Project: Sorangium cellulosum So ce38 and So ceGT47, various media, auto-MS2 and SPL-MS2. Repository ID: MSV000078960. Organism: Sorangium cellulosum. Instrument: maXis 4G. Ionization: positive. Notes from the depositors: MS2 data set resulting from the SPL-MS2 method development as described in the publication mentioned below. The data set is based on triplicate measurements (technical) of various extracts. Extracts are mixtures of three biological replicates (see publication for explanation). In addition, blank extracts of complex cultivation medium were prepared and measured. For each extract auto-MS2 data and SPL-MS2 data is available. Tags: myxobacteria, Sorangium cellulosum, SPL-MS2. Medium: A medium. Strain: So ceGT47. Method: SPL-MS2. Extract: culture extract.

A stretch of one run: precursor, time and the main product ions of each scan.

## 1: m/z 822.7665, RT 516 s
"Ion m/z","height %"
"188.0576","8"
"236.1110","65"
"237.1122","14"
"238.1056","7"
"275.0871","8"
"293.0972","70"
"293.1310","91"
"294.1001","15"
"294.1345","14"
"311.1087","21"
"332.1084","10"
"380.1621","14"
"381.1670","6"
"398.1725","14"
"462.1379","6"
"486.2615","7"
"506.1985","16"
"512.1695","8"
"530.1801","6"
"541.4672","6"
"549.1991","5"
"567.2095","41"
"568.2161","11"
"585.2202","100"
"586.2247","19"
"587.2219","5"
"603.2263","8"
"625.3203","4"
"667.3392","6"
"714.8683","6"
"716.7309","5"
"731.3805","6"
"737.3683","6"
"761.9243","6"
"817.4285","5"
"821.0186","7"

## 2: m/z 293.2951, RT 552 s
"Ion m/z","height %"
"236.1112","100"
"237.1133","18"
"238.1055","7"
"265.1360","10"
"266.1394","5"

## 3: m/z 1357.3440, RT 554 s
"Ion m/z","height %"
"159.0280","5"
"203.1816","4"
"233.1895","4"
"293.1342","9"
"303.0654","5"
"321.0825","14"
"322.0842","4"
"325.1136","7"
"339.0917","22"
"384.3369","6"
"398.1733","13"
"399.1740","6"
"405.3503","5"
"423.3600","76"
"424.3650","26"
"425.3677","6"
"441.3714","100"
"442.3746","50"
"459.3808","8"
"501.1437","4"
"581.3768","7"
"599.3934","43"
"600.3959","12"
"617.4029","25"
"618.4094","19"
"635.4141","32"
"636.4156","14"
"797.4697","7"
"798.4631","4"
"959.5234","30"
"960.5222","16"
"961.5229","8"

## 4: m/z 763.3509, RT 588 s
"Ion m/z","height %"
"189.1640","6"
"191.1797","6"
"193.1594","5"
"201.1641","4"
"203.1806","14"
"204.1825","5"
"207.1749","6"
"217.1963","9"
"219.1759","10"
"221.1905","9"
"229.1953","6"
"233.1898","15"
"236.1100","32"
"237.1138","9"
"245.1899","4"
"247.2041","11"
"255.2119","7"
"269.2259","5"
"287.2365","4"
"293.1306","34"
"297.2581","6"
"313.2495","5"
"315.2688","6"
"353.2795","4"
"382.1792","13"
"383.1772","5"
"383.3294","8"
"405.3504","12"
"411.3589","4"
"423.3609","100"
"424.3637","18"
"441.3715","86"
"442.3747","13"
"581.3817","4"
"599.3930","15"

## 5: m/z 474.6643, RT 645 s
"Ion m/z","height %"
"159.1169","6"
"182.0807","6"
"185.1323","5"
"187.1477","9"
"197.1322","7"
"199.1480","8"
"201.1635","6"
"206.1179","9"
"209.1331","6"
"213.1639","7"
"224.1284","17"
"225.1334","8"
"250.1427","6"
"269.1546","6"
"272.2009","9"
"287.1633","8"
"304.1907","7"
"314.2107","11"
"324.1966","6"
"332.2215","34"
"333.2254","9"
"342.2054","13"
"360.2160","47"
"361.2192","11"
"368.2934","30"
"369.2980","8"
"378.2264","13"
"394.3099","23"
"395.3118","11"
"420.2884","11"
"421.2921","6"
"438.2993","55"
"439.3020","22"
"456.3098","100"
"457.3119","37"
"458.3137","6"

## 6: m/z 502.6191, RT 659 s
"Ion m/z","height %"
"159.1151","5"
"160.0966","100"
"161.1011","11"
"169.1005","5"
"171.1167","8"
"172.0955","5"
"177.1632","5"
"187.1486","6"
"201.1618","5"
"202.1068","25"
"204.1831","5"
"205.1582","9"
"207.1026","6"
"209.1336","4"
"215.1434","7"
"215.1784","4"
"221.1194","6"
"231.1024","5"
"231.1372","8"
"270.1706","8"
"287.1655","4"
"310.1985","6"
"336.2154","10"
"337.2242","5"
"343.1877","5"
"350.2307","6"
"378.2641","46"
"379.2669","12"
"380.2699","6"
"388.2430","9"
"406.2583","45"
"407.2612","9"
"457.2916","5"
"484.3408","14"
"485.3451","12"

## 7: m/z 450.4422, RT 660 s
"Ion m/z","height %"
"216.0616","5"
"217.1950","6"
"235.2046","6"
"278.2472","17"
"309.2419","100"
"310.2445","25"
"311.2472","9"
"405.2622","5"

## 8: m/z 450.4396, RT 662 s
"Ion m/z","height %"
"217.1956","5"
"235.2092","4"
"278.2468","16"
"309.2418","100"
"310.2465","25"

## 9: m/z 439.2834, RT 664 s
"Ion m/z","height %"
"439.2835","100"

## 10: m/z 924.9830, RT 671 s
"Ion m/z","height %"
"370.3066","4"
"440.3138","6"
"441.2964","9"
"458.3246","61"
"459.3286","18"
"460.3382","5"
"476.3353","100"
"477.3386","38"
"478.3421","8"
"516.3641","17"
"645.3729","6"
"712.3987","5"

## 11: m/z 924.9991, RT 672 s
"Ion m/z","height %"
"440.3141","6"
"441.2997","6"
"442.3049","4"
"458.3253","49"
"459.3293","18"
"460.3288","5"
"476.3359","100"
"477.3398","30"
"478.3430","5"
"516.3679","20"
"707.3870","4"

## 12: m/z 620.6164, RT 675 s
"Ion m/z","height %"
"222.0950","5"
"250.1256","41"
"251.1263","6"
"266.1221","9"
"268.1381","4"
"278.1216","23"
"279.1230","4"
"354.1862","9"
"355.1912","4"
"358.1898","5"
"372.1979","15"
"373.2005","7"
"382.1843","5"
"390.2153","5"
"396.1978","9"
"400.1954","9"
"401.1942","5"
"460.2161","9"
"461.2163","7"
"476.3356","8"
"516.3681","100"
"517.3699","34"
"518.3723","5"
"530.2717","5"
"534.2913","4"
"548.2819","6"
"566.2902","13"
"567.2970","7"
"584.3020","18"
"585.3035","12"
"602.3123","43"
"603.3136","17"
"604.3150","4"

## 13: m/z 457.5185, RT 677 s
"Ion m/z","height %"
"157.1006","52"
"171.1176","32"
"181.1012","32"
"183.1173","42"
"187.1488","100"
"189.1646","34"
"197.1333","55"
"201.1671","35"
"209.1347","47"
"213.1632","68"
"219.1003","40"
"223.1479","45"
"225.1655","75"
"229.1261","40"
"247.1307","40"
"257.1558","32"
"257.1916","35"
"267.1425","32"
"283.1693","47"
"287.1633","32"
"297.1802","40"
"315.1998","41"
"335.1997","37"
"343.1881","34"
"353.2113","35"
"371.2211","47"
"421.2746","52"
"439.2874","66"
"440.2819","46"

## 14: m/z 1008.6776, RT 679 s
"Ion m/z","height %"
"343.1892","5"
"457.2911","5"
"511.2176","5"
"515.2968","69"
"516.3010","23"
"516.3672","100"
"517.3064","7"
"517.3693","31"
"518.3710","9"
"519.3511","6"

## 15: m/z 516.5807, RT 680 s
"Ion m/z","height %"
"157.0518","18"
"161.1324","18"
"171.1157","14"
"184.0742","52"
"187.1124","17"
"187.1490","19"
"189.0924","15"
"189.1277","16"
"189.1644","26"
"197.1340","20"
"199.1473","18"
"201.1622","16"
"203.1799","23"
"207.1010","43"
"209.1350","18"
"211.1456","17"
"215.1424","21"
"221.1243","18"
"223.0994","17"
"231.1007","16"
"233.1538","32"
"235.0972","24"
"251.1804","16"
"253.1948","15"
"255.1739","18"
"273.1485","35"
"297.1851","15"
"315.1951","28"
"343.1913","50"
"401.1905","25"
"419.2030","100"
"420.2111","19"
"439.2837","29"
"457.2950","22"
"475.3051","15"
"497.2860","24"

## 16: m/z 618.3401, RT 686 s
"Ion m/z","height %"
"346.1294","8"
"522.2480","22"
"523.2477","12"
"600.3296","12"
"601.3333","7"
"618.3402","100"

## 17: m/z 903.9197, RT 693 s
"Ion m/z","height %"
"216.0642","4"
"311.2573","100"
"312.2612","24"
"313.2639","5"
"452.2770","15"
"453.2813","7"

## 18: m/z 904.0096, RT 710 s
"Ion m/z","height %"
"311.2581","46"
"312.2611","14"
"391.2232","8"
"434.2657","18"
"452.2765","100"
"453.2790","27"

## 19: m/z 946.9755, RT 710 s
"Ion m/z","height %"
"216.0646","4"
"311.2581","56"
"312.2595","17"
"391.2234","5"
"434.2656","34"
"435.2676","6"
"452.2761","100"
"453.2798","30"

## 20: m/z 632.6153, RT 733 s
"Ion m/z","height %"
"222.0957","13"
"249.1172","5"
"250.1262","100"
"251.1293","14"
"252.1232","6"
"262.1269","5"
"278.1207","27"
"279.1237","6"
"296.1314","5"
"352.1721","4"
"354.1877","4"
"384.1970","5"
"396.1966","6"
"414.2106","6"
"424.1917","8"
"442.2041","14"
"443.2095","7"
"460.2142","14"
"520.3341","5"
"542.3069","4"
"560.3184","11"
"561.3201","6"
"578.3286","13"
"579.3298","6"
"596.3397","21"
"597.3407","8"
"614.3511","19"
"615.3516","5"
"630.3429","5"

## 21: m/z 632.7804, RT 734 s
"Ion m/z","height %"
"222.0945","12"
"250.1262","100"
"251.1294","16"
"262.1240","4"
"278.1211","32"
"279.1239","6"
"296.1304","4"
"354.1880","4"
"396.1974","7"
"414.2086","6"
"424.1937","9"
"442.2030","17"
"443.2059","6"
"460.2142","13"
"461.2173","6"
"542.3072","5"
"560.3170","10"
"578.3293","8"
"579.3322","6"
"596.3387","22"
"597.3427","11"
"614.3491","13"
"615.3515","7"

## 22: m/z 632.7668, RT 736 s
"Ion m/z","height %"
"222.0946","10"
"250.1262","100"
"251.1292","16"
"252.1228","4"
"262.1269","5"
"278.1204","26"
"279.1245","5"
"296.1308","6"
"320.1308","5"
"352.1704","4"
"354.1877","4"
"366.1868","5"
"384.1967","5"
"396.1971","8"
"414.2095","4"
"424.1948","10"
"442.2019","22"
"443.2055","5"
"460.2133","15"
"542.3081","5"
"560.3168","11"
"561.3229","6"
"578.3279","15"
"579.3340","6"
"596.3383","28"
"597.3416","11"
"614.3502","16"
"615.3539","8"

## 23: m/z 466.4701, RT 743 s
"Ion m/z","height %"
"294.2782","8"
"325.2737","100"
"326.2764","21"

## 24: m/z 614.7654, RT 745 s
"Ion m/z","height %"
"222.0950","5"
"250.1262","100"
"251.1288","20"
"252.1226","6"
"266.1213","10"
"267.1254","6"
"268.1368","10"
"278.1205","28"
"279.1233","6"
"296.1297","5"
"354.1874","13"
"358.1819","4"
"372.1980","14"
"373.2004","5"
"382.1812","5"
"384.1973","4"
"396.1985","8"
"414.2060","9"
"424.1936","6"
"442.2028","12"
"454.2373","4"
"460.2135","23"
"461.2158","7"
"472.2505","4"
"478.2922","13"
"490.2629","5"
"520.3383","12"
"521.3408","4"
"560.3186","9"
"578.3282","29"
"579.3314","12"
"596.3395","32"
"597.3416","15"
"598.3456","5"

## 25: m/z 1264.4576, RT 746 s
"Ion m/z","height %"
"578.3283","8"
"596.3400","73"
"597.3426","27"
"598.3430","8"
"614.3509","100"
"615.3536","38"
"616.3526","12"

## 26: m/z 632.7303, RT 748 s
"Ion m/z","height %"
"250.1267","100"
"251.1294","15"
"252.1225","4"
"266.1206","6"
"268.1361","6"
"278.1214","26"
"279.1239","4"
"296.1316","4"
"354.1883","12"
"372.1988","12"
"396.1982","7"
"414.2088","8"
"424.1932","4"
"442.2038","12"
"460.2142","18"
"461.2166","5"
"560.3178","8"
"578.3295","20"
"579.3318","7"
"596.3405","37"
"597.3431","15"
"598.3428","4"
"614.3508","31"
"615.3532","13"

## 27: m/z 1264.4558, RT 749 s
"Ion m/z","height %"
"250.1265","6"
"278.1210","5"
"460.2147","6"
"560.3187","5"
"578.3287","13"
"579.3319","7"
"596.3391","78"
"597.3417","30"
"598.3417","9"
"614.3497","100"
"615.3525","46"
"616.3522","11"

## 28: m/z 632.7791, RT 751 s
"Ion m/z","height %"
"189.1271","4"
"250.1263","100"
"251.1295","17"
"252.1242","4"
"266.1214","8"
"268.1354","7"
"278.1202","31"
"279.1248","5"
"296.1301","5"
"354.1874","14"
"372.1990","12"
"373.2036","6"
"384.1965","5"
"396.1972","11"
"400.1937","7"
"402.2070","5"
"414.2086","9"
"424.1919","6"
"442.2032","15"
"443.2048","7"
"454.2378","5"
"460.2135","18"
"461.2171","11"
"560.3187","9"
"561.3170","4"
"578.3274","24"
"579.3315","11"
"596.3389","37"
"597.3416","15"
"614.3489","32"
"615.3527","13"
"616.3517","7"

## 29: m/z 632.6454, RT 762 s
"Ion m/z","height %"
"250.1257","100"
"251.1290","17"
"252.1225","8"
"266.1192","7"
"268.1374","11"
"278.1207","32"
"354.1868","10"
"355.1906","7"
"372.2005","19"
"373.2014","12"
"382.1801","6"
"384.2005","8"
"385.2032","8"
"396.1981","16"
"397.2016","6"
"398.1970","6"
"400.1920","6"
"402.2082","6"
"414.2073","9"
"424.1912","7"
"432.2178","6"
"442.2025","21"
"443.2097","11"
"444.2147","5"
"460.2135","26"
"461.2177","8"
"472.2491","7"
"560.3182","11"
"578.3295","24"
"579.3283","10"
"596.3384","40"
"597.3405","18"
"598.3413","7"
"614.3499","36"
"615.3513","26"
"616.3497","8"

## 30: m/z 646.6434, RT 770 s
"Ion m/z","height %"
"250.1262","100"
"251.1297","13"
"252.1219","6"
"266.1204","8"
"268.1363","7"
"278.1206","17"
"296.1302","4"
"368.2037","9"
"372.1996","4"
"384.1971","4"
"386.2135","12"
"396.1979","4"
"398.2126","6"
"410.2141","9"
"412.2280","5"
"428.2242","10"
"446.2334","4"
"456.2200","11"
"468.2548","5"
"474.2296","17"
"475.2316","7"
"486.2658","5"
"574.3342","9"
"592.3441","26"
"593.3467","10"
"610.3547","36"
"611.3571","13"
"612.3570","6"
"628.3645","26"
"629.3669","10"

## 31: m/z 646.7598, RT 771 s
"Ion m/z","height %"
"165.1275","5"
"250.1261","100"
"251.1284","18"
"266.1209","9"
"267.1265","5"
"268.1369","7"
"278.1207","19"
"368.2040","10"
"372.1981","7"
"386.2144","12"
"387.2152","4"
"396.1990","4"
"398.2147","5"
"410.2147","9"
"411.2171","5"
"428.2237","9"
"438.2085","5"
"456.2185","11"
"457.2227","4"
"468.2554","6"
"474.2291","22"
"475.2323","7"
"486.2654","9"
"574.3344","8"
"592.3438","25"
"593.3462","10"
"610.3544","44"
"611.3580","19"
"612.3565","5"
"628.3655","30"
"629.3681","16"
"630.3683","6"

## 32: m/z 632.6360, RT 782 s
"Ion m/z","height %"
"222.0947","9"
"249.1171","6"
"250.1261","100"
"251.1290","17"
"269.2847","4"
"278.1204","24"
"279.1214","6"
"288.1416","5"
"296.1295","7"
"299.1305","4"
"320.1299","5"
"354.1879","19"
"372.1988","15"
"382.1835","5"
"396.1991","11"
"424.1917","11"
"436.2297","8"
"442.2029","15"
"443.2007","7"
"454.2384","5"
"454.2906","6"
"460.2144","14"
"461.2191","5"
"495.4724","5"
"496.3390","7"
"578.3270","17"
"579.3327","8"
"596.3411","18"
"597.3400","11"
"612.3611","4"
"614.3502","21"
"615.3505","8"

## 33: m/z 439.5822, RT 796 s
"Ion m/z","height %"
"157.1019","30"
"171.1164","100"
"183.1158","33"
"185.1332","47"
"187.1480","48"
"189.1639","55"
"195.1169","46"
"197.1329","53"
"198.1351","28"
"199.1484","66"
"207.1028","34"
"207.1151","32"
"209.1316","92"
"211.1479","79"
"213.1638","52"
"214.1714","30"
"215.1434","31"
"217.1590","30"
"223.1483","68"
"224.1545","35"
"225.1624","42"
"235.1479","49"
"237.1624","47"
"239.1795","54"
"249.1635","45"
"251.1805","30"
"263.1788","32"
"265.1948","51"
"275.1794","29"
"293.2260","33"
"297.1859","33"
"315.1949","33"
"325.1809","29"
"353.2115","64"
"421.2742","50"
"422.2772","36"

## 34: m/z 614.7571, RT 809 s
"Ion m/z","height %"
"250.1260","100"
"251.1284","16"
"266.1201","5"
"268.1356","27"
"278.1206","19"
"279.1230","4"
"296.1297","5"
"372.1991","5"
"396.1965","5"
"442.2032","27"
"443.2078","7"
"460.2131","41"
"461.2146","12"
"560.3134","5"
"578.3271","15"
"579.3323","7"
"596.3382","70"
"597.3423","36"
"598.3409","11"

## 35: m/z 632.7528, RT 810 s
"Ion m/z","height %"
"250.1264","100"
"251.1292","18"
"252.1225","4"
"266.1202","6"
"268.1364","24"
"278.1205","22"
"296.1309","5"
"372.1982","5"
"442.2036","22"
"443.2059","7"
"460.2144","39"
"461.2167","12"
"578.3283","12"
"579.3312","5"
"596.3396","56"
"597.3425","22"
"598.3419","6"
"614.3494","26"
"615.3527","12"

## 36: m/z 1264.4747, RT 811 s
"Ion m/z","height %"
"460.2139","5"
"596.3397","46"
"597.3427","18"
"598.3411","5"
"614.3510","100"
"615.3533","37"
"616.3535","11"

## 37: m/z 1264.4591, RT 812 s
"Ion m/z","height %"
"596.3393","41"
"597.3425","17"
"598.3422","4"
"614.3509","100"
"615.3532","35"
"616.3522","10"

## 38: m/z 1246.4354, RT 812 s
"Ion m/z","height %"
"596.3392","23"
"597.3408","7"
"614.3495","100"
"615.3525","36"
"616.3505","10"

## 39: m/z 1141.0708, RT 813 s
"Ion m/z","height %"
"250.1252","6"
"460.2138","7"
"596.3389","49"
"597.3423","19"
"598.3415","5"
"614.3497","100"
"615.3531","33"
"616.3531","10"

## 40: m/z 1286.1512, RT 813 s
"Ion m/z","height %"
"596.3367","11"
"614.3471","21"
"615.3520","10"
"652.3298","5"
"654.3412","100"
"655.3431","42"
"656.3436","18"
"657.3490","7"
